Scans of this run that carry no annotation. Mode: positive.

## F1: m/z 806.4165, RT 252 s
{"peak_mz": [120.0819, 169.0988, 217.1357, 219.1509, 245.1164, 246.1197, 247.1466, 288.1722, 296.1630, 316.1689, 318.1846, 392.1864, 415.2392, 489.2396, 490.2421, 491.2471, 534.3124, 560.2776, 561.2805, 562.3064, 563.3099, 806.4166], "y": [7, 6, 15, 6, 100, 12, 11, 3, 3, 7, 9, 10, 7, 44, 12, 3, 6, 15, 5, 10, 4, 18]}

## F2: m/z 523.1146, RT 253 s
{"peak_mz": [314.0455, 331.0487, 332.0566, 347.0801, 348.0835, 349.0853, 523.1139], "y": [4, 5, 10, 100, 20, 3, 4]}

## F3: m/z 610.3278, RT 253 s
{"peak_mz": [70.0662, 120.0826, 129.1036, 143.1203, 171.1142, 186.1250, 199.1105, 217.1365, 218.1392, 227.1050, 245.1315, 276.1584, 326.1743, 333.1891, 403.2125, 403.7145, 428.2184, 480.2488, 525.2753, 525.7747, 526.2750, 579.3224], "y": [20, 39, 45, 30, 23, 22, 25, 100, 16, 53, 57, 18, 55, 23, 35, 21, 18, 22, 40, 25, 17, 21]}

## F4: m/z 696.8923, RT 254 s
{"peak_mz": [116.0734, 169.1358, 195.0792, 197.1316, 199.1102, 212.1046, 213.0904, 227.1045, 230.1163, 245.1311, 258.1125, 326.1747, 338.1385, 374.1725, 445.2503, 473.2480, 568.3392, 568.8411, 687.8939, 688.3875, 695.3503, 696.8884], "y": [29, 100, 33, 47, 27, 37, 28, 60, 74, 53, 50, 50, 26, 70, 32, 34, 45, 39, 27, 31, 80, 25]}

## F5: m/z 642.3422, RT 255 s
{"peak_mz": [84.0454, 86.0976, 101.0715, 102.0560, 129.0668, 132.1031, 136.0769, 197.1309, 240.1007, 242.1518, 243.1371, 244.1390, 258.1117, 260.1636, 269.1274, 286.1541, 354.1713, 372.1812, 377.7028, 432.1930, 562.3058, 619.3270], "y": [20, 33, 22, 31, 17, 37, 56, 32, 28, 72, 100, 14, 14, 28, 37, 18, 21, 23, 15, 17, 15, 44]}

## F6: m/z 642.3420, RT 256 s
{"peak_mz": [84.0455, 86.0976, 101.0722, 102.0566, 129.0672, 132.1039, 136.0773, 155.0838, 159.0928, 183.1503, 197.1311, 240.1021, 242.1514, 243.1368, 249.1626, 260.1628, 269.1279, 286.1548, 351.2089, 354.1670, 372.1837, 619.3289], "y": [14, 29, 18, 16, 19, 19, 100, 14, 12, 13, 16, 20, 43, 60, 35, 13, 26, 12, 15, 15, 17, 15]}

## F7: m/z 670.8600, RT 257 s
{"peak_mz": [110.0722, 136.0777, 155.0817, 173.1308, 201.1250, 217.1363, 235.1473, 245.1316, 270.1222, 300.1946, 301.1978, 337.2264, 365.2211, 439.7345, 440.2393, 480.2600, 502.2802, 521.2669, 521.7730, 537.2867, 634.3377, 635.3392], "y": [11, 16, 7, 59, 100, 22, 13, 12, 36, 49, 8, 13, 11, 8, 7, 9, 11, 12, 8, 7, 52, 17]}

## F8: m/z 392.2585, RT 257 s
{"peak_mz": [86.0975, 103.0554, 120.0817, 121.0851, 132.1026, 179.0484, 233.1676, 234.1710, 240.1049, 245.1881, 261.1628], "y": [15, 3, 100, 8, 2, 2, 30, 4, 2, 9, 3]}

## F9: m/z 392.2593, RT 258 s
{"peak_mz": [86.0977, 103.0552, 120.0819, 121.0851, 233.1673, 234.1713, 245.1885, 261.1620], "y": [15, 2, 100, 9, 20, 3, 6, 2]}

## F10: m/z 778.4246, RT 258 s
{"peak_mz": [136.0765, 169.1347, 181.0996, 197.1318, 233.1683, 258.1139, 261.1649, 264.1367, 275.1069, 292.1329, 293.1357, 421.1754, 422.1780, 568.3400, 568.8424, 569.3438, 573.3185, 632.8564, 730.3835, 769.4395, 770.4475, 778.4247], "y": [79, 31, 40, 20, 11, 15, 10, 11, 16, 100, 18, 55, 14, 30, 22, 9, 9, 10, 12, 23, 8, 41]}

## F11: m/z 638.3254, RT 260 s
{"peak_mz": [120.0824, 166.0878, 199.1104, 201.1257, 217.1360, 218.1382, 227.1050, 228.1075, 229.1195, 245.1305, 246.1329, 265.1566, 326.1750, 346.1813, 374.1748, 375.1791, 445.2517, 473.2454, 474.2484, 491.2549, 492.2588, 638.3261], "y": [29, 16, 31, 17, 41, 8, 100, 13, 11, 62, 8, 14, 47, 8, 89, 20, 27, 41, 14, 38, 12, 75]}

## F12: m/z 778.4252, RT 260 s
{"peak_mz": [136.0768, 169.1362, 181.0989, 197.1286, 258.1080, 264.1322, 275.1042, 292.1324, 293.1366, 421.1765, 422.1846, 568.3451, 568.8443, 569.3472, 573.3161, 617.2956, 632.8646, 720.8987, 769.4459, 770.4241, 770.4487, 778.4280], "y": [91, 30, 52, 26, 13, 15, 17, 100, 15, 62, 12, 25, 17, 14, 10, 11, 15, 12, 20, 11, 11, 38]}

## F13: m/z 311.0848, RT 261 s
{"peak_mz": [92.0506, 108.0455, 109.0482, 110.0610, 125.0596, 127.0520, 141.0546, 154.0626, 155.0704, 156.0131, 156.0785, 157.0165, 157.0811, 173.0605, 218.0254, 230.0832, 245.1060, 311.0845], "y": [16, 35, 2, 3, 2, 3, 4, 11, 8, 38, 100, 2, 6, 7, 8, 5, 13, 19]}

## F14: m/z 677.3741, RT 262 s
{"peak_mz": [116.0719, 120.0818, 141.1035, 169.0993, 217.1360, 218.1393, 219.1517, 245.1313, 246.1354, 247.1467, 263.1424, 288.1743, 316.1700, 318.1854, 360.1964, 361.2000, 415.2397, 431.2342, 432.2375, 534.3144, 562.3092, 677.3727], "y": [15, 29, 10, 30, 89, 13, 31, 100, 14, 36, 33, 7, 26, 18, 79, 19, 10, 27, 7, 7, 10, 8]}

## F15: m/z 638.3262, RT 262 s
{"peak_mz": [120.0819, 166.0887, 199.1114, 201.1247, 217.1363, 227.1056, 228.1083, 229.1203, 245.1316, 246.1358, 265.1580, 326.1755, 333.0670, 346.1794, 374.1755, 375.1794, 445.2505, 473.2455, 474.2472, 491.2559, 492.2604, 638.3255], "y": [13, 5, 14, 6, 18, 49, 6, 4, 24, 5, 9, 20, 100, 4, 38, 9, 11, 16, 4, 18, 5, 26]}

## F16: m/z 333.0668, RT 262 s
{"peak_mz": [120.0830, 146.0619, 149.0614, 235.0890, 249.1016, 314.1451, 330.1655, 331.1673, 333.0650], "y": [4, 6, 17, 4, 4, 3, 46, 100, 37]}

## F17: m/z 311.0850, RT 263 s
{"peak_mz": [92.0506, 108.0456, 110.0612, 120.0573, 125.0595, 127.0510, 141.0546, 154.0629, 155.0707, 156.0129, 156.0786, 157.0154, 157.0815, 173.0602, 218.0254, 230.0825, 245.1060, 311.0839], "y": [19, 37, 3, 2, 2, 4, 4, 11, 8, 37, 100, 2, 6, 8, 8, 4, 10, 15]}

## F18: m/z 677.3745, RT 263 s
{"peak_mz": [116.0721, 120.0825, 141.1039, 169.0990, 217.1364, 218.1396, 219.1527, 245.1315, 246.1344, 247.1470, 248.1494, 263.1425, 296.1647, 316.1696, 318.1850, 360.1960, 361.2007, 415.2394, 431.2355, 432.2375, 562.3101, 677.3707], "y": [15, 32, 9, 26, 88, 15, 34, 100, 18, 40, 8, 30, 9, 26, 14, 78, 16, 9, 28, 7, 9, 9]}

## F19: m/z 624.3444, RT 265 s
{"peak_mz": [393.9737, 475.9996, 477.9946, 540.0131, 558.0222, 622.0366], "y": [2, 3, 4, 11, 3, 100]}

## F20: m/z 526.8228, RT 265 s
{"peak_mz": [70.0666, 120.0843, 127.0877, 155.0832, 183.1518, 184.1524, 211.1463, 240.1622, 254.1565, 313.6947, 317.2021, 331.7000, 342.2069, 342.7071, 356.2064, 390.7334, 391.2338, 404.7318, 405.2349, 410.2576, 447.2770, 467.2788], "y": [19, 14, 23, 44, 78, 12, 25, 12, 13, 18, 15, 13, 69, 27, 22, 67, 27, 100, 53, 37, 13, 23]}

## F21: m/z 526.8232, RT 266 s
{"peak_mz": [70.0667, 86.0961, 115.0886, 127.0878, 155.0839, 183.1517, 211.1479, 240.1626, 313.6938, 317.2043, 331.1947, 342.2079, 356.2072, 356.7086, 390.7354, 391.2382, 393.2296, 404.7331, 405.2350, 410.2548, 439.2840, 467.2813], "y": [37, 21, 17, 35, 56, 100, 32, 21, 18, 17, 25, 95, 28, 17, 72, 30, 18, 75, 34, 42, 16, 39]}

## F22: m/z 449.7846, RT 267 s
{"peak_mz": [70.0682, 86.0986, 120.0823, 132.1029, 136.0778, 137.0824, 142.0979, 157.1120, 169.1022, 183.1536, 199.1100, 207.1156, 214.1317, 227.1095, 235.1093, 243.1359, 245.1299, 283.1444, 382.1805, 413.2342, 430.2598, 431.2659], "y": [7, 23, 58, 16, 100, 11, 9, 6, 9, 7, 14, 54, 8, 14, 31, 9, 7, 7, 13, 11, 18, 11]}

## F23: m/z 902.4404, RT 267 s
{"peak_mz": [120.0818, 136.0775, 199.1111, 207.1155, 227.1059, 235.1108, 236.1141, 243.1408, 261.1490, 283.1479, 337.1615, 340.1922, 358.2022, 359.2065, 382.1814, 383.1840, 517.2510, 521.2669, 522.2659, 545.2438, 546.2493, 902.4460], "y": [13, 7, 7, 9, 18, 35, 5, 4, 5, 6, 3, 4, 100, 20, 42, 13, 8, 17, 5, 8, 4, 10]}

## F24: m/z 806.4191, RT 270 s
{"peak_mz": [120.0825, 141.1039, 169.0996, 199.1109, 227.1059, 245.1316, 265.1586, 298.1601, 316.1707, 326.1762, 327.1785, 374.1768, 413.2255, 473.2466, 491.2572, 492.2604, 542.2688, 613.3420, 638.3273, 641.3392, 642.3418, 806.4193], "y": [7, 14, 26, 12, 52, 8, 10, 6, 12, 41, 7, 10, 6, 10, 79, 22, 11, 9, 11, 20, 7, 100]}

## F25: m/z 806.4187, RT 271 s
{"peak_mz": [120.0823, 141.1039, 169.0992, 199.1100, 227.1056, 228.1084, 245.1311, 265.1584, 298.1594, 316.1697, 326.1755, 327.1784, 374.1767, 473.2474, 491.2566, 492.2600, 542.2695, 613.3432, 638.3264, 641.3384, 642.3410, 806.4186], "y": [13, 20, 35, 15, 74, 9, 13, 16, 8, 17, 58, 10, 11, 12, 97, 26, 15, 10, 14, 23, 9, 100]}

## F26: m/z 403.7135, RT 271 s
{"peak_mz": [70.0671, 72.0799, 103.0569, 120.0823, 121.0848, 131.0494, 141.1044, 142.1053, 166.0883, 169.0993, 170.1032, 183.1147, 195.1498, 199.1092, 217.1362, 227.1060, 228.1110, 245.1324, 270.1613, 298.1608, 316.1650, 326.1794], "y": [8, 4, 3, 100, 10, 3, 24, 3, 24, 29, 3, 4, 4, 19, 18, 20, 4, 16, 6, 16, 7, 5]}

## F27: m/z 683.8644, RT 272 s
{"peak_mz": [120.0822, 129.1038, 141.1037, 169.1003, 217.1359, 219.1517, 220.1554, 227.1062, 245.1313, 247.1472, 248.1492, 276.1604, 318.1863, 326.1738, 333.1847, 403.2155, 473.2456, 480.2525, 525.2759, 525.7795, 560.7953, 561.2954], "y": [63, 20, 13, 13, 33, 100, 16, 31, 20, 71, 12, 10, 18, 31, 12, 13, 11, 19, 15, 12, 21, 12]}

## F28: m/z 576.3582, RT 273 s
{"peak_mz": [70.0665, 86.0975, 155.0835, 183.1516, 211.1471, 231.1729, 255.2145, 342.2072, 342.7092, 356.2049, 390.7357, 391.2363, 404.7327, 405.2339, 405.7346, 410.2564, 435.2806, 447.2767, 447.7805, 461.2755, 461.7776, 560.4017], "y": [12, 29, 21, 32, 17, 36, 36, 33, 12, 17, 47, 24, 100, 54, 14, 20, 12, 25, 14, 21, 14, 21]}

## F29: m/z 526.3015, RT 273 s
{"peak_mz": [73.0293, 85.0297, 97.0299, 114.0923, 115.0411, 127.0403, 133.0504, 145.0517, 161.1340, 163.0624, 255.2145, 256.2166, 416.3586, 417.3611, 418.3637, 435.2805, 457.2114, 457.7133, 462.7613, 519.7739, 520.2703, 520.7680], "y": [6, 12, 11, 5, 17, 11, 7, 30, 19, 12, 22, 7, 100, 32, 6, 5, 40, 11, 7, 29, 26, 7]}

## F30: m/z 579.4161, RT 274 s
{"peak_mz": [70.0667, 86.0975, 155.0828, 183.1520, 211.1473, 231.1735, 255.2141, 342.2075, 342.7081, 356.2049, 390.7354, 391.2380, 404.7324, 405.2334, 405.7342, 410.2592, 447.2770, 447.7785, 461.2740, 467.2808, 560.4031, 579.4164], "y": [18, 33, 26, 37, 20, 40, 28, 37, 16, 20, 52, 24, 100, 58, 19, 23, 26, 16, 16, 15, 15, 85]}

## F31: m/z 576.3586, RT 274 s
{"peak_mz": [70.0663, 86.0977, 155.0842, 183.1523, 211.1479, 231.1729, 255.2149, 331.1971, 342.2083, 342.7091, 356.2062, 390.7354, 391.2358, 404.7325, 405.2336, 405.7357, 410.2564, 447.2781, 447.7794, 461.2761, 461.7791, 467.2828], "y": [18, 39, 29, 30, 20, 46, 19, 18, 43, 14, 22, 49, 29, 100, 56, 13, 20, 25, 15, 17, 13, 15]}

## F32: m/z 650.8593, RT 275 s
{"peak_mz": [70.0667, 136.0788, 155.0833, 173.1306, 183.1524, 201.1262, 213.0888, 230.1167, 231.1215, 245.1350, 252.1382, 261.1282, 300.1956, 301.1983, 337.2283, 338.2325, 345.0679, 365.2224, 399.2106, 463.2639, 594.3358, 609.3479], "y": [6, 6, 9, 18, 9, 35, 10, 100, 11, 7, 9, 7, 21, 6, 27, 5, 6, 22, 7, 5, 12, 10]}

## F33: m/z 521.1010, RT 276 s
{"peak_mz": [330.0424, 331.0470, 345.0659, 346.0693, 347.0717, 521.1011], "y": [14, 2, 100, 20, 3, 4]}

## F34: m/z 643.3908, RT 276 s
{"peak_mz": [120.0821, 127.0879, 155.0833, 183.1521, 184.1531, 211.1472, 212.1501, 217.1370, 245.1318, 245.1885, 274.1581, 284.1456, 302.1559, 342.2443, 343.2483, 371.2130, 399.2097, 484.3011, 485.3046, 489.3160, 512.2908, 643.3906], "y": [8, 22, 52, 60, 6, 56, 8, 6, 10, 15, 5, 18, 15, 100, 19, 8, 18, 8, 6, 8, 12, 18]}

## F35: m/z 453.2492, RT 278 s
{"peak_mz": [70.0665, 72.0825, 120.0825, 121.0865, 141.1049, 143.1194, 166.0889, 167.0916, 169.1002, 171.1155, 199.1108, 201.1255, 217.1370, 218.1400, 227.1061, 228.1084, 245.1317, 246.1360, 268.1687, 298.1786, 326.1768, 374.1774], "y": [13, 10, 100, 9, 6, 15, 45, 5, 9, 10, 34, 5, 66, 12, 61, 6, 46, 6, 11, 6, 16, 7]}

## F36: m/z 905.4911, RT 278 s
{"peak_mz": [217.1370, 227.1064, 245.1318, 265.1586, 268.1700, 326.1764, 327.1797, 387.2455, 415.2413, 471.2316, 473.2464, 491.2581, 492.2612, 570.3004, 638.3289, 641.3390, 735.3826, 736.3854, 737.3879, 740.4087, 741.4128, 905.4907], "y": [13, 30, 15, 7, 12, 35, 6, 6, 6, 14, 6, 100, 28, 16, 6, 6, 74, 34, 8, 15, 7, 49]}

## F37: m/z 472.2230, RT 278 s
{"peak_mz": [120.0812, 171.0829, 262.1313, 275.1325, 284.1365, 285.1294, 294.1367, 317.1441, 326.1489, 326.6527, 327.1528, 335.1530, 335.6597, 340.1472, 349.1526, 349.6541, 375.6828, 398.6867, 399.1907, 399.6923, 425.1973, 472.2234], "y": [19, 6, 7, 6, 11, 13, 6, 8, 100, 40, 13, 5, 4, 12, 17, 8, 5, 19, 7, 5, 6, 26]}

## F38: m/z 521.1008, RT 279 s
{"peak_mz": [120.0827, 330.0427, 345.0670, 346.0688, 347.0714, 521.1043], "y": [3, 12, 100, 16, 4, 5]}

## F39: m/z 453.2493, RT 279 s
{"peak_mz": [70.0668, 72.0821, 102.0560, 120.0820, 121.0848, 143.1211, 166.0889, 167.0916, 169.1001, 171.1146, 199.1100, 201.1260, 217.1366, 218.1400, 227.1064, 228.1089, 245.1322, 246.1369, 268.1680, 316.1710, 326.1764, 374.1757], "y": [11, 12, 5, 100, 9, 14, 40, 5, 9, 8, 30, 5, 63, 10, 51, 8, 32, 5, 12, 6, 16, 7]}

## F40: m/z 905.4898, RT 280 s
{"peak_mz": [199.1110, 217.1368, 227.1063, 245.1325, 265.1597, 268.1707, 326.1767, 327.1783, 387.2474, 471.2313, 491.2581, 492.2611, 570.3008, 571.3044, 638.3301, 641.3380, 735.3823, 736.3862, 737.3867, 740.4088, 741.4125, 905.4904], "y": [5, 15, 35, 16, 8, 15, 40, 7, 6, 15, 100, 27, 15, 7, 6, 6, 67, 30, 6, 14, 6, 38]}

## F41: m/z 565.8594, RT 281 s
{"peak_mz": [86.0980, 101.0713, 106.0515, 166.0632, 183.1526, 211.1476, 216.1002, 217.0851, 223.1598, 234.1153, 242.1537, 251.1537, 252.1586, 308.2031, 324.2323, 336.2228, 336.7233, 364.2386, 365.2408, 376.2025, 421.2860, 461.2939], "y": [17, 12, 11, 14, 20, 40, 33, 32, 21, 18, 14, 100, 14, 12, 16, 18, 10, 81, 16, 20, 18, 19]}

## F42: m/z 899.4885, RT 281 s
{"peak_mz": [166.0547, 227.1086, 230.1167, 265.1258, 296.2024, 298.1802, 326.1768, 331.1666, 395.2719, 409.2117, 455.2731, 491.2257, 492.2308, 493.2224, 496.3210, 583.3347, 584.3375, 626.3592, 707.4174, 708.4164, 725.4343, 726.4360], "y": [14, 23, 33, 45, 30, 13, 13, 28, 25, 13, 13, 100, 26, 14, 13, 46, 20, 34, 37, 21, 82, 40]}

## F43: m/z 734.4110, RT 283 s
{"peak_mz": [166.0555, 169.1368, 197.1312, 199.1103, 227.1054, 245.1346, 265.1274, 296.2021, 297.2054, 326.1763, 342.1870, 343.1896, 367.2771, 395.2725, 455.2726, 456.2742, 491.2243, 492.2260, 492.3258, 555.3376, 583.3322, 584.3353], "y": [63, 34, 75, 15, 48, 10, 61, 92, 17, 27, 22, 9, 13, 39, 31, 11, 100, 29, 10, 13, 59, 19]}

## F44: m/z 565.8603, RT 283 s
{"peak_mz": [86.0977, 101.0732, 106.0494, 129.0988, 166.0632, 183.1519, 211.1474, 216.1005, 217.0854, 223.1597, 234.1118, 242.1502, 251.1549, 252.1587, 308.2015, 324.2321, 336.7211, 364.2397, 365.2446, 376.2062, 421.2881, 461.2947], "y": [20, 10, 11, 9, 16, 34, 46, 39, 41, 19, 18, 13, 100, 17, 13, 19, 10, 88, 18, 25, 18, 9]}

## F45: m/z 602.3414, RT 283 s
{"peak_mz": [86.0976, 101.0729, 120.0824, 121.0849, 191.1218, 233.1683, 245.1895, 255.1106, 261.1670, 272.1401, 293.1671, 307.1661, 316.1832, 371.1967, 371.6975, 403.1841, 404.1854, 406.7136, 407.2165, 407.7181, 585.3261, 586.3307], "y": [36, 30, 100, 12, 11, 11, 24, 12, 14, 23, 29, 16, 11, 38, 28, 58, 11, 35, 19, 10, 27, 10]}

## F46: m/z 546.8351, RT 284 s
{"peak_mz": [86.0984, 101.0729, 116.0724, 120.0826, 169.1361, 197.1318, 198.1360, 217.1380, 226.1234, 227.1068, 245.1320, 295.1945, 296.2015, 297.2032, 342.1860, 393.2561, 395.2725, 396.2766, 427.2754, 455.2749, 456.2742, 492.3237], "y": [21, 15, 68, 29, 39, 100, 16, 22, 37, 42, 17, 24, 93, 17, 55, 15, 65, 18, 22, 41, 15, 34]}

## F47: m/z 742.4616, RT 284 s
{"peak_mz": [127.0885, 155.0840, 183.1521, 211.1474, 212.1499, 231.1734, 245.1317, 284.1447, 302.1541, 324.2336, 325.2379, 371.2156, 399.2080, 441.3143, 442.3179, 484.2995, 512.2955, 513.2983, 597.3853, 625.3808, 626.3839, 742.4611], "y": [14, 37, 51, 70, 8, 27, 10, 17, 25, 40, 9, 13, 30, 100, 26, 23, 33, 10, 17, 38, 14, 60]}

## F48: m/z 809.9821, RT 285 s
{"peak_mz": [169.1354, 183.1509, 197.1335, 211.1474, 212.1058, 230.1156, 240.1017, 258.1124, 310.2177, 338.1401, 342.2448, 355.1653, 437.2105, 454.2352, 567.3260, 681.4271, 681.9327, 682.4332, 800.9762, 801.4769, 801.9780, 809.9805], "y": [100, 22, 74, 31, 32, 69, 48, 77, 23, 28, 59, 22, 39, 20, 27, 54, 65, 30, 43, 56, 36, 89]}

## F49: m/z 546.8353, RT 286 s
{"peak_mz": [70.0670, 84.0455, 86.0978, 116.0725, 120.0822, 169.1354, 195.1148, 197.1304, 217.1377, 226.1226, 227.1075, 245.1346, 295.1929, 296.2017, 297.2062, 342.1857, 343.1909, 367.2777, 395.2729, 427.2767, 455.2725, 492.3251], "y": [15, 17, 35, 76, 39, 61, 22, 98, 20, 29, 38, 20, 20, 100, 16, 64, 21, 17, 59, 26, 46, 31]}

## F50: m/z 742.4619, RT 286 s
{"peak_mz": [127.0870, 155.0836, 183.1519, 184.1556, 211.1476, 212.1488, 231.1742, 284.1419, 302.1534, 324.2342, 370.2193, 371.2175, 399.2065, 441.3131, 442.3189, 484.2990, 512.2955, 513.3024, 597.3890, 625.3815, 626.3818, 742.4606], "y": [16, 45, 55, 10, 78, 10, 22, 22, 27, 43, 11, 16, 30, 100, 23, 20, 28, 11, 18, 32, 11, 50]}

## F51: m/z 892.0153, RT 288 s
{"peak_mz": [136.0782, 169.1368, 181.1000, 183.1531, 197.1324, 211.1482, 258.1130, 264.1390, 275.1071, 292.1347, 293.1383, 310.2186, 342.2448, 343.2450, 421.1794, 422.1818, 617.3036, 681.4304, 681.9304, 730.3876, 745.9509, 892.0166], "y": [60, 19, 39, 15, 19, 16, 12, 11, 18, 94, 16, 11, 43, 11, 72, 16, 13, 32, 22, 18, 12, 100]}

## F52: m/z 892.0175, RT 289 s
{"peak_mz": [136.0777, 169.1364, 181.0999, 183.1522, 197.1310, 211.1487, 258.1129, 264.1389, 275.1082, 292.1348, 293.1358, 326.1799, 342.2456, 421.1787, 422.1809, 617.3036, 681.4294, 681.9308, 682.4319, 730.3887, 746.4516, 892.0153], "y": [60, 16, 34, 14, 19, 13, 14, 10, 13, 100, 13, 8, 33, 58, 13, 11, 24, 19, 7, 14, 8, 62]}

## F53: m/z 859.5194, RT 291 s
{"peak_mz": [169.1364, 197.1317, 211.1481, 230.1175, 231.1740, 240.1018, 258.1126, 310.2178, 338.1388, 409.2151, 437.2124, 441.3140, 567.3268, 615.8816, 616.3828, 730.9653, 731.4663, 731.9678, 850.5136, 851.0157, 851.5133, 859.5178], "y": [65, 42, 24, 48, 30, 38, 74, 25, 31, 24, 35, 38, 24, 30, 21, 48, 39, 22, 35, 37, 22, 100]}

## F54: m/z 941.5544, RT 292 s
{"peak_mz": [136.0782, 169.1370, 181.1009, 197.1324, 211.1481, 231.1751, 275.1076, 292.1351, 293.1379, 421.1803, 422.1834, 441.3160, 615.8833, 617.3042, 730.3907, 730.9668, 731.4684, 825.9691, 826.4704, 882.5122, 883.0137, 941.5542], "y": [29, 9, 18, 9, 10, 11, 8, 57, 9, 47, 10, 20, 10, 11, 16, 17, 14, 16, 14, 12, 13, 100]}

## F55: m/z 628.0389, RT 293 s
{"peak_mz": [70.0669, 86.0984, 118.0880, 136.0781, 137.0810, 169.1369, 181.1006, 182.1037, 183.1530, 197.1324, 211.1488, 231.1749, 258.1131, 264.1393, 275.1075, 292.1352, 293.1376, 310.2186, 421.1803, 422.1836, 510.8130, 617.3060], "y": [15, 33, 12, 100, 10, 29, 58, 7, 16, 19, 10, 40, 15, 11, 20, 81, 13, 7, 39, 9, 9, 9]}

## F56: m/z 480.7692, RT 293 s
{"peak_mz": [70.0670, 86.0984, 119.0506, 127.0901, 136.0784, 137.0818, 147.0474, 167.0875, 169.1363, 181.1001, 227.1048, 258.1178, 275.1061, 292.1353, 293.1404, 338.1405, 352.6708, 409.2144, 421.1797, 457.7406, 458.2417, 466.2559], "y": [5, 6, 8, 5, 100, 9, 9, 5, 8, 30, 7, 6, 7, 26, 6, 5, 5, 6, 11, 11, 7, 6]}

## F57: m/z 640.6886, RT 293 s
{"peak_mz": [119.0506, 136.0782, 137.0807, 147.0464, 167.0846, 169.1356, 181.1010, 197.1327, 202.0886, 230.1190, 258.0802, 258.1148, 264.1393, 275.1063, 292.1356, 421.1776, 484.5858, 525.9395, 580.3249, 595.3319, 595.8323, 640.6906], "y": [3, 100, 7, 6, 3, 6, 34, 5, 4, 4, 3, 4, 4, 10, 25, 6, 4, 4, 3, 3, 3, 3]}

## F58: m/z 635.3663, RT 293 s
{"peak_mz": [70.0667, 86.0978, 118.0885, 119.0499, 136.0783, 137.0816, 147.0473, 169.1353, 181.1010, 183.1528, 197.1314, 202.0901, 211.1496, 230.1173, 231.1738, 258.0815, 258.1118, 264.1408, 275.1080, 292.1345, 293.1387, 421.1814], "y": [6, 8, 3, 4, 100, 9, 4, 14, 40, 7, 9, 3, 4, 3, 12, 5, 5, 6, 8, 41, 5, 11]}

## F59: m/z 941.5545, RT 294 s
{"peak_mz": [136.0782, 169.1370, 181.1008, 197.1320, 211.1484, 231.1753, 275.1080, 292.1352, 293.1381, 421.1809, 422.1833, 441.3167, 615.8832, 617.3058, 730.3922, 730.9670, 731.4689, 825.9702, 826.4713, 882.5129, 883.0133, 941.5548], "y": [43, 13, 26, 15, 14, 18, 15, 85, 14, 64, 14, 28, 14, 15, 21, 22, 18, 18, 17, 13, 15, 100]}

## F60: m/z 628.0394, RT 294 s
{"peak_mz": [70.0675, 86.0980, 118.0885, 136.0784, 137.0818, 169.1370, 181.1009, 183.1525, 197.1329, 211.1481, 231.1743, 258.1129, 264.1395, 275.1074, 292.1354, 293.1377, 310.2193, 404.1541, 421.1803, 422.1855, 510.8107, 617.3039], "y": [11, 29, 12, 100, 7, 23, 54, 14, 19, 6, 35, 13, 9, 17, 75, 11, 6, 6, 29, 9, 7, 7]}

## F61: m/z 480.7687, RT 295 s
{"peak_mz": [70.0682, 119.0514, 127.0888, 129.0681, 136.0779, 137.0810, 147.0455, 167.0844, 169.1349, 181.1008, 202.0945, 258.0834, 275.1084, 292.1324, 338.1458, 421.1840, 424.2056, 445.2437, 457.7419, 459.2394, 460.2429, 471.2508], "y": [9, 19, 7, 5, 100, 20, 9, 9, 16, 20, 5, 6, 10, 22, 9, 13, 7, 8, 20, 5, 7, 6]}

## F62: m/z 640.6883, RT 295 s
{"peak_mz": [86.0987, 119.0499, 136.0780, 137.0801, 147.0462, 169.1363, 181.1004, 197.1327, 199.1104, 202.0874, 227.1141, 230.1081, 264.1420, 275.1089, 292.1343, 358.2003, 421.1724, 537.2948, 595.3329, 612.3519, 637.3711, 640.6901], "y": [8, 8, 100, 9, 8, 8, 25, 4, 3, 4, 4, 5, 4, 7, 15, 4, 5, 4, 5, 6, 4, 4]}

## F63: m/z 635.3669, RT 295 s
{"peak_mz": [86.0983, 119.0512, 136.0784, 137.0806, 143.1194, 169.1376, 170.1400, 181.0997, 183.1544, 195.0824, 197.1362, 211.1496, 215.1443, 231.1745, 258.1080, 264.1413, 275.1083, 292.1365, 293.1356, 338.1412, 421.1850, 554.7988], "y": [16, 5, 100, 12, 4, 17, 4, 34, 6, 6, 7, 6, 5, 7, 6, 5, 15, 22, 5, 5, 12, 4]}

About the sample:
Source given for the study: food metagenome
Acquired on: maXis
Preparation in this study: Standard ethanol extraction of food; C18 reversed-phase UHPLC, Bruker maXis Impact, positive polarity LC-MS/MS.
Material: Mushrooms_stuffed
Extract: ethanol
Method: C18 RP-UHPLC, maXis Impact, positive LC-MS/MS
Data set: GFOP - Food - Plate13 complex
Tags: Global FoodOmics, GFOP, food, complex foods, metabolome, microbiome
